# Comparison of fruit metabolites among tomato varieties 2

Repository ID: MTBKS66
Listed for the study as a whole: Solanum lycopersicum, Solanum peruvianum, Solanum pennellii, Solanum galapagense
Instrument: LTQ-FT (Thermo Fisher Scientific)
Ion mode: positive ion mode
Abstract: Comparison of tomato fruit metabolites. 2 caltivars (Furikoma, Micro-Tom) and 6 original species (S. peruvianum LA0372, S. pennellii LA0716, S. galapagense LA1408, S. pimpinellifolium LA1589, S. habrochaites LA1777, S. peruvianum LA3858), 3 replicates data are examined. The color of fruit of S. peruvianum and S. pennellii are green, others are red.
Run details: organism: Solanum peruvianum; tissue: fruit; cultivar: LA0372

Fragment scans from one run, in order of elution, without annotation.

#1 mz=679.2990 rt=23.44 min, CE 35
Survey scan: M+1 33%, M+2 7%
647.2217 | 100 / 522.1575 | 34 / 464.1978 | 17 / 490.1303 | 14 / 629.1561 | 12
643.1343 | 7 / 508.0521 | 7 / 611.2510 | 7 / 401.1593 | 5 / 603.1967 | 4

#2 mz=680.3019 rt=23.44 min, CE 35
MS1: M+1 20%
648.0898 | 100 / 523.1093 | 25 / 465.2658 | 11 / 491.2666 | 11 / 630.2141 | 11
644.1176 | 9 / 509.0687 | 8 / 522.0356 | 6 / 464.2157 | 5

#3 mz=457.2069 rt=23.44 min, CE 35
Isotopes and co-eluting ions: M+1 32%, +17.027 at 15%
209.1384 | 100 / 438.9657 | 78 / 191.1201 | 67 / 420.9669 | 22 / 440.0133 | 9
295.2925 | 9 / 409.1132 | 8 / 366.8978 | 6 / 163.1273 | 6 / 395.1688 | 5
230.9158 | 4

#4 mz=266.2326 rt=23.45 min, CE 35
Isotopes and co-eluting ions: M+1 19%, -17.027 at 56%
237.9947 | 100 / 257.9426 | 75 / 202.0283 | 65 / 249.0288 | 34 / 222.1470 | 23
167.1193 | 16 / 223.0231 | 9 / 166.1121 | 8 / 239.0038 | 8 / 203.0453 | 6
251.0223 | 5 / 173.9664 | 5

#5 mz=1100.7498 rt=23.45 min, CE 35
1071.6307 | 100 / 1067.3206 | 92 / 1060.3213 | 48 / 1064.5183 | 39 / 1062.4956 | 23
1034.5295 | 22 / 1063.2485 | 18 / 1055.8206 | 18 / 1043.3629 | 17 / 1058.2784 | 15
1032.2069 | 14 / 1070.8013 | 13 / 1038.9657 | 12 / 1026.4133 | 10

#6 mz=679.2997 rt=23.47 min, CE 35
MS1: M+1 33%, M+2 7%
647.1577 | 100 / 522.1821 | 30 / 464.1836 | 14 / 490.2211 | 11 / 629.2345 | 11
508.0158 | 8 / 643.0787 | 6 / 401.2153 | 5

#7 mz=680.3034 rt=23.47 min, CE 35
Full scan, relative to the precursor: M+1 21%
648.1577 | 100 / 523.1300 | 23 / 465.2573 | 13 / 630.2088 | 11 / 491.1370 | 10
522.1318 | 7 / 509.1385 | 7 / 644.1271 | 7 / 612.1452 | 6 / 662.1462 | 5
464.1813 | 5

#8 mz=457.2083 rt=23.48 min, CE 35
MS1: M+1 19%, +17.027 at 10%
439.0865 | 100 / 191.1550 | 44 / 209.2269 | 33 / 421.0560 | 20 / 295.3664 | 15
440.3198 | 8 / 422.3878 | 7 / 151.1594 | 6 / 413.0822 | 4

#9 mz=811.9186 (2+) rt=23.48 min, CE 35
737.4808 | 100 / 680.6958 | 46 / 736.6859 | 27 / 788.9135 | 21 / 1166.5198 | 16
679.9859 | 13 / 723.5848 | 12 / 666.9323 | 10 / 1165.5688 | 10 / 681.3408 | 10
794.4833 | 9 / 728.4999 | 7 / 722.8509 | 7 / 1223.5142 | 7

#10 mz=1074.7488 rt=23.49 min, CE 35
999.7051 | 100 / 1060.0199 | 55 / 670.0381 | 53 / 1057.1960 | 50 / 337.4615 | 44
1056.4934 | 42 / 750.4790 | 28 / 894.2244 | 27 / 984.8715 | 23 / 913.4999 | 20
662.2083 | 18 / 820.2694 | 17 / 876.3849 | 14 / 746.2415 | 11

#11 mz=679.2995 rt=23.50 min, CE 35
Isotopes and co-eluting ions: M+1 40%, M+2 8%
647.1700 | 100 / 522.1266 | 33 / 464.3361 | 16 / 490.1717 | 14 / 629.1614 | 12
507.9088 | 7 / 603.2611 | 6 / 643.2225 | 6 / 401.2398 | 6 / 611.2379 | 6

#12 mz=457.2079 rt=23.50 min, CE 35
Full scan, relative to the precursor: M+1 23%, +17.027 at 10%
438.9638 | 100 / 191.1725 | 41 / 209.2397 | 26 / 421.1488 | 21 / 438.2120 | 9
403.0504 | 6

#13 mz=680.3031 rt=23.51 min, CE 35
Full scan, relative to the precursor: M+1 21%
648.2921 | 100 / 523.2596 | 27 / 465.2169 | 16 / 630.1243 | 15 / 491.2645 | 10
644.1946 | 9 / 647.4622 | 9 / 522.1390 | 8 / 509.0772 | 7 / 490.3449 | 6
612.3296 | 5 / 662.2231 | 4 / 604.2640 | 4 / 464.2292 | 4

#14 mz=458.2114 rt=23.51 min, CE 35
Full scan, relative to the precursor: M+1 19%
440.0676 | 100 / 422.1520 | 29 / 341.2058 | 15 / 430.1885 | 10 / 323.2365 | 9
399.2585 | 9 / 333.9129 | 8 / 412.3185 | 7 / 398.3753 | 7 / 284.2186 | 6
296.2217 | 6 / 434.6842 | 6 / 396.1145 | 5 / 386.7250 | 5

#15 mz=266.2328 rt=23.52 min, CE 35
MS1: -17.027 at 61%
237.9306 | 100 / 201.9627 | 73 / 258.2263 | 56 / 222.1854 | 23 / 239.1136 | 16
166.0653 | 13 / 248.1827 | 12 / 167.0922 | 7 / 174.1330 | 7 / 223.0351 | 7
138.0161 | 6 / 249.2980 | 5

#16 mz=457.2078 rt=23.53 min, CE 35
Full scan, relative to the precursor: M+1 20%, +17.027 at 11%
439.0356 | 100 / 191.2023 | 32 / 420.8425 | 26 / 209.1381 | 21 / 440.2088 | 7
295.1612 | 6 / 293.3643 | 4

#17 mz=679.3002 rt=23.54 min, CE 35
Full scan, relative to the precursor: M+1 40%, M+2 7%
647.2365 | 100 / 522.1396 | 34 / 464.2151 | 16 / 490.1785 | 13 / 629.2348 | 11
508.0495 | 8 / 643.1976 | 7 / 611.1893 | 7 / 401.2755 | 4 / 603.2675 | 4

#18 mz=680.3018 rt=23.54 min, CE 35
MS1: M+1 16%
648.1208 | 100 / 523.2540 | 24 / 630.2169 | 12 / 491.2092 | 12 / 465.2433 | 11
522.2238 | 7 / 644.1938 | 7 / 509.2015 | 6 / 604.3199 | 5 / 612.1799 | 5
662.1534 | 4

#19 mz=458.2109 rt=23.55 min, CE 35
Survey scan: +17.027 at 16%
440.2262 | 100 / 448.6799 | 55 / 422.2392 | 25 / 339.6630 | 17 / 192.1206 | 15
381.1530 | 15 / 191.1997 | 12 / 430.4057 | 11 / 349.0398 | 11 / 307.9053 | 11
386.3071 | 10 / 436.3457 | 10 / 317.6906 | 10 / 210.0361 | 9

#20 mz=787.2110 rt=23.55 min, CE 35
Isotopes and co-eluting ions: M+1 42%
332.9809 | 100 / 317.1078 | 63 / 772.5263 | 54 / 743.0126 | 45 / 293.0806 | 45
743.6232 | 43 / 766.7327 | 39 / 769.0943 | 31 / 666.4363 | 25 / 753.5280 | 23
495.0675 | 22 / 625.6375 | 21 / 658.1870 | 21 / 303.9301 | 21

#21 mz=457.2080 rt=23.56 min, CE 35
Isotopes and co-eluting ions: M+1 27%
438.9403 | 100 / 191.1943 | 27 / 209.1597 | 14 / 421.0055 | 12 / 328.1031 | 10
295.3179 | 5 / 309.3710 | 5 / 350.1575 | 5 / 182.2289 | 4

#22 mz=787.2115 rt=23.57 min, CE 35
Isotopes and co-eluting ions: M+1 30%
333.1481 | 100 / 743.4001 | 57 / 769.4930 | 35 / 317.0416 | 22 / 625.3846 | 19
292.9190 | 18 / 774.9161 | 18 / 768.5192 | 16 / 539.0981 | 15 / 758.1828 | 14
553.9164 | 14 / 772.2466 | 14 / 767.8480 | 14 / 728.5687 | 13

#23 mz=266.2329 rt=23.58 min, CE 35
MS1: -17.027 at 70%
257.8488 | 100 / 237.9234 | 81 / 202.0358 | 43 / 249.0894 | 24 / 222.1121 | 21
248.0434 | 16 / 148.0400 | 11 / 223.0973 | 9 / 166.1392 | 7 / 239.0025 | 5
167.1964 | 4

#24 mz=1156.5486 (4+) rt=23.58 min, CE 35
1466.5260 | 100 / 1503.5603 | 46 / 1128.0836 | 35 / 1465.6912 | 27 / 1504.3400 | 21
1123.6472 | 18 / 1460.8502 | 14 / 1428.4509 | 14 / 1459.9484 | 12 / 1099.9014 | 12
1427.8470 | 10 / 1497.7540 | 10 / 1121.0511 | 9 / 1095.1863 | 6

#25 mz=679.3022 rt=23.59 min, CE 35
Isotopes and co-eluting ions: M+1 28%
647.2900 | 100 / 522.1674 | 30 / 464.2340 | 15 / 490.2078 | 15 / 629.1842 | 12
508.1101 | 8 / 643.1111 | 7 / 611.0922 | 6 / 603.2524 | 5 / 661.2582 | 5
401.0838 | 4

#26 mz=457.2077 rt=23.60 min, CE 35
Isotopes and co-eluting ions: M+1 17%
439.2673 | 100 / 191.1882 | 57 / 182.2022 | 46 / 445.5264 | 29 / 328.2218 | 28
429.7515 | 25 / 209.1647 | 20 / 421.1245 | 17 / 397.3772 | 17 / 411.9217 | 11
324.0810 | 11 / 353.7462 | 10 / 294.8392 | 8 / 376.0566 | 7

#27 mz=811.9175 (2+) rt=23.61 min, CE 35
737.4551 | 100 / 680.9353 | 45 / 736.7213 | 26 / 788.9946 | 25 / 680.1946 | 17
723.3383 | 14 / 1165.5828 | 12 / 794.1243 | 12 / 1166.5568 | 10 / 666.9300 | 10
1223.6210 | 7 / 1067.4640 | 7 / 666.2922 | 6 / 1066.4609 | 5

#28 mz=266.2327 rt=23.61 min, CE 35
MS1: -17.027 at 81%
237.9335 | 100 / 257.9050 | 97 / 202.0604 | 70 / 222.1800 | 35 / 223.0810 | 17
248.2669 | 15 / 166.0516 | 13 / 238.9044 | 13 / 174.0116 | 12 / 257.0433 | 10
148.1161 | 7 / 229.7543 | 5 / 167.0252 | 5 / 220.0852 | 5

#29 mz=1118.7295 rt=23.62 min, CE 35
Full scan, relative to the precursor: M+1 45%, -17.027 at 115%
1014.5442 | 100 / 1074.4495 | 77 / 1030.6791 | 68 / 1058.0754 | 57 / 851.4653 | 54
924.3340 | 42 / 997.0651 | 41 / 682.2430 | 34 / 956.2411 | 14 / 667.5755 | 11
584.2583 | 10 / 972.3356 | 9 / 664.3023 | 8

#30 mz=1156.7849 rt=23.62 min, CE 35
1123.6045 | 100 / 1127.7646 | 75 / 1128.4886 | 40 / 1120.9348 | 39 / 1099.6398 | 36
1092.7876 | 22 / 1119.2881 | 16 / 1129.2607 | 16 / 1064.2778 | 14 / 1140.1307 | 14
1100.4097 | 13 / 1094.6534 | 13 / 1067.1989 | 13 / 1053.1322 | 12

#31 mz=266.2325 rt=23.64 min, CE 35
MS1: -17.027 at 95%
238.0056 | 100 / 202.0522 | 60 / 258.2524 | 47 / 249.1383 | 26 / 222.2225 | 22
248.0985 | 14 / 166.1828 | 10 / 167.0952 | 8 / 174.0293 | 7 / 223.0567 | 5
194.9376 | 4

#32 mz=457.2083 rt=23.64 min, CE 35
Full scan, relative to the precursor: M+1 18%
182.0565 | 100 / 328.1102 | 86 / 438.9478 | 38 / 209.1328 | 20 / 191.2065 | 18
412.3131 | 12 / 231.2224 | 9 / 173.0792 | 8 / 429.2388 | 7 / 366.7968 | 7
418.2476 | 6 / 421.0292 | 6 / 439.7799 | 6 / 425.9574 | 6

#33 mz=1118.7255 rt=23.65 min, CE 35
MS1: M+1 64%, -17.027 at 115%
1089.4783 | 100 / 1061.3096 | 46 / 1056.9297 | 23 / 1085.1388 | 22 / 1058.4548 | 21
631.9923 | 21 / 1013.9207 | 20 / 1073.8624 | 16 / 1092.7190 | 13 / 968.2377 | 12
956.5308 | 12 / 1091.3522 | 12 / 1088.5623 | 11 / 1051.2837 | 9

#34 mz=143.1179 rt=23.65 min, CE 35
125.1196 | 100 / 101.9498 | 26 / 97.1265 | 9 / 107.1308 | 4

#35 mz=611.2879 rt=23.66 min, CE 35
450.2396 | 100 / 399.2713 | 84 / 398.2209 | 66 / 449.1975 | 59 / 397.2408 | 40
593.3088 | 39 / 579.3149 | 38 / 448.2741 | 23 / 195.0485 | 15 / 196.1150 | 15
367.3739 | 15 / 438.2565 | 14 / 437.2499 | 11 / 523.2498 | 10

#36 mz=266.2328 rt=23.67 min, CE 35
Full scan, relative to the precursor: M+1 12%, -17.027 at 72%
238.0679 | 100 / 257.9526 | 72 / 202.0066 | 55 / 222.1282 | 21 / 166.1262 | 9
167.1089 | 7 / 174.0419 | 7 / 248.0406 | 6 / 223.0426 | 5 / 239.2194 | 4
221.1445 | 4 / 249.1452 | 4

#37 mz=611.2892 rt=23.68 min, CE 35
450.2106 | 100 / 399.2935 | 77 / 398.3040 | 64 / 449.2720 | 56 / 579.2833 | 39
397.2607 | 35 / 593.3040 | 33 / 448.3116 | 17 / 438.2598 | 14 / 195.1255 | 12
523.3852 | 9 / 369.3014 | 8 / 370.2365 | 8 / 366.3349 | 8

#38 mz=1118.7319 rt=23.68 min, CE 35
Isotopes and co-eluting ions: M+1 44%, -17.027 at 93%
1078.5093 | 100 / 1082.7196 | 98 / 1089.4637 | 86 / 1100.5321 | 81 / 616.8251 | 77
862.4178 | 44 / 952.8663 | 39 / 924.2954 | 36 / 486.4728 | 32 / 663.9951 | 28
729.3563 | 27 / 710.7596 | 26 / 1050.0623 | 25 / 529.3486 | 20

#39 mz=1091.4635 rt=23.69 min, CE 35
938.4299 | 100 / 515.4014 | 56 / 1060.9290 | 47 / 767.0029 | 38 / 416.6894 | 30
487.1273 | 22 / 810.9587 | 20 / 731.1027 | 20 / 1017.7234 | 17 / 1073.7335 | 16
911.3007 | 16 / 804.3334 | 13 / 871.2119 | 13 / 586.2886 | 12

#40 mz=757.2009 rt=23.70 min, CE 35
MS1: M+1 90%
303.1773 | 100 / 293.1689 | 93 / 595.4110 | 81 / 739.4625 | 48 / 465.1804 | 34
594.4575 | 33 / 738.6062 | 25 / 713.4730 | 24 / 577.1332 | 17 / 593.4200 | 17
669.3044 | 16 / 712.5327 | 16 / 710.9820 | 16 / 275.1675 | 13

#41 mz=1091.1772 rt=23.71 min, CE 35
998.6091 | 100 / 971.6636 | 90 / 1009.0035 | 41 / 910.1536 | 37 / 767.3787 | 33
746.4841 | 31 / 1059.2250 | 30 / 833.6332 | 26 / 652.2590 | 22 / 649.1873 | 19
1030.2720 | 18 / 731.3099 | 17 / 929.1067 | 17 / 717.5032 | 15

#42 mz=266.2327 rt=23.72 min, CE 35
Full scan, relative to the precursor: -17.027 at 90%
257.8726 | 100 / 238.0778 | 83 / 201.9563 | 53 / 222.1624 | 20 / 249.1807 | 16
165.9841 | 10 / 167.0452 | 9 / 202.9411 | 7 / 174.0873 | 6 / 223.1334 | 5
238.8471 | 5

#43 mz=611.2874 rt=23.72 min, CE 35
450.2563 | 100 / 399.3512 | 77 / 398.2524 | 74 / 449.2701 | 59 / 579.2640 | 39
593.2637 | 36 / 397.2363 | 34 / 448.4119 | 23 / 369.2723 | 13 / 195.0516 | 12
438.2589 | 11 / 196.1380 | 10 / 437.2062 | 10 / 594.2930 | 9

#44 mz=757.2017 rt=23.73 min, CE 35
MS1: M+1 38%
303.2017 | 100 / 293.1928 | 55 / 739.4993 | 55 / 595.4207 | 52 / 577.4330 | 51
526.3810 | 33 / 594.1206 | 31 / 738.4473 | 30 / 574.6157 | 26 / 617.9804 | 20
465.1493 | 18 / 439.2192 | 16 / 640.5826 | 14 / 713.4415 | 13

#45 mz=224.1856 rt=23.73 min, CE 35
207.1153 | 100 / 183.0257 | 44 / 208.1515 | 20 / 206.0487 | 5

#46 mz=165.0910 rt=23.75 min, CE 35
150.0378 | 100 / 133.0721 | 22 / 135.1680 | 14 / 105.1383 | 10

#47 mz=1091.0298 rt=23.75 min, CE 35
1073.6151 | 100 / 929.3666 | 60 / 1061.2041 | 58 / 857.7056 | 26 / 742.3933 | 25
353.2245 | 25 / 1055.2500 | 19 / 478.3162 | 16 / 784.2990 | 15 / 602.6318 | 14
576.5839 | 12 / 1030.7823 | 8

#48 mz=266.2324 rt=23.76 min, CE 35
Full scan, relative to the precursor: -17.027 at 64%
237.9357 | 100 / 258.0699 | 76 / 201.9904 | 62 / 222.1171 | 23 / 223.1433 | 11
166.0626 | 9 / 248.1969 | 8 / 167.1208 | 7 / 249.1164 | 5 / 119.1162 | 5

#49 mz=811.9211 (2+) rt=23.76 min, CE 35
737.3757 | 100 / 680.5853 | 59 / 736.6536 | 33 / 788.8803 | 20 / 738.0058 | 19
723.2101 | 17 / 681.4319 | 17 / 1166.4751 | 16 / 1165.4797 | 15 / 794.5284 | 13
1223.4901 | 11 / 666.8272 | 10 / 1164.4701 | 8 / 1066.5464 | 7

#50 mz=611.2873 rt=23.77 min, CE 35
450.3302 | 100 / 399.2488 | 85 / 398.2369 | 63 / 449.2689 | 56 / 579.2669 | 44
593.3034 | 39 / 397.2122 | 34 / 448.2991 | 21 / 195.0801 | 13 / 553.2957 | 11
367.3166 | 11 / 438.2870 | 10 / 437.2434 | 9 / 366.2795 | 9

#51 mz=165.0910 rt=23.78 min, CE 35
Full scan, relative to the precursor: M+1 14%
150.0751 | 100 / 133.0811 | 22

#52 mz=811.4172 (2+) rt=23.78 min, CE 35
736.7576 | 100 / 680.2505 | 48 / 737.5538 | 39 / 788.6088 | 21 / 1165.5405 | 21
666.3304 | 17 / 1164.5106 | 11 / 680.8986 | 10 / 722.7339 | 10 / 1222.5024 | 8
1066.3955 | 8 / 794.0888 | 7 / 728.1247 | 6 / 1166.5581 | 6

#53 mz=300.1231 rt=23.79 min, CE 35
147.0421 | 100 / 163.1395 | 11

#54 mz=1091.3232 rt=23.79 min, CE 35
898.2137 | 100 / 1055.6046 | 62 / 1031.4305 | 53 / 955.5596 | 39 / 812.3219 | 37
1062.4740 | 26 / 1046.7201 | 17

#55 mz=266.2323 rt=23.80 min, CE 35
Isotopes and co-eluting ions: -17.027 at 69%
237.9775 | 100 / 257.9193 | 80 / 201.9915 | 43 / 222.1482 | 20 / 238.9731 | 6
166.0511 | 6 / 223.2023 | 5 / 167.1356 | 5 / 195.1329 | 5

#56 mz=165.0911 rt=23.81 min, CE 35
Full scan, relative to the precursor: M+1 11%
150.1086 | 100 / 133.1480 | 22 / 135.1431 | 14 / 105.0753 | 9

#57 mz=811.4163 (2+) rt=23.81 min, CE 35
737.0425 | 100 / 680.3966 | 57 / 736.4395 | 21 / 722.9632 | 18 / 1165.5912 | 16
666.2604 | 14 / 788.3511 | 13 / 793.6741 | 11 / 788.9793 | 9 / 1164.5520 | 9
1222.5532 | 8 / 1066.5891 | 6 / 737.9572 | 6 / 1166.6337 | 6

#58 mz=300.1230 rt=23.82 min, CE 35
147.0197 | 100 / 163.0725 | 8

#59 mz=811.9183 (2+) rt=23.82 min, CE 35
737.4971 | 100 / 680.9127 | 38 / 736.6349 | 38 / 789.0344 | 25 / 680.1570 | 17
1166.5121 | 17 / 1165.4611 | 11 / 723.4217 | 10 / 667.0775 | 10 / 666.1232 | 9
793.9988 | 8 / 1067.5793 | 5 / 722.7536 | 5 / 1223.5942 | 5

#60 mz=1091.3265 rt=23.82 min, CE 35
1058.6582 | 100 / 401.3211 | 63 / 1073.3588 | 56 / 933.7645 | 43 / 1074.3711 | 40
766.0868 | 32 / 1072.5984 | 27 / 1011.2795 | 25 / 810.1129 | 22 / 745.5416 | 19
802.6545 | 18 / 611.1956 | 16 / 990.6755 | 13 / 851.2981 | 12
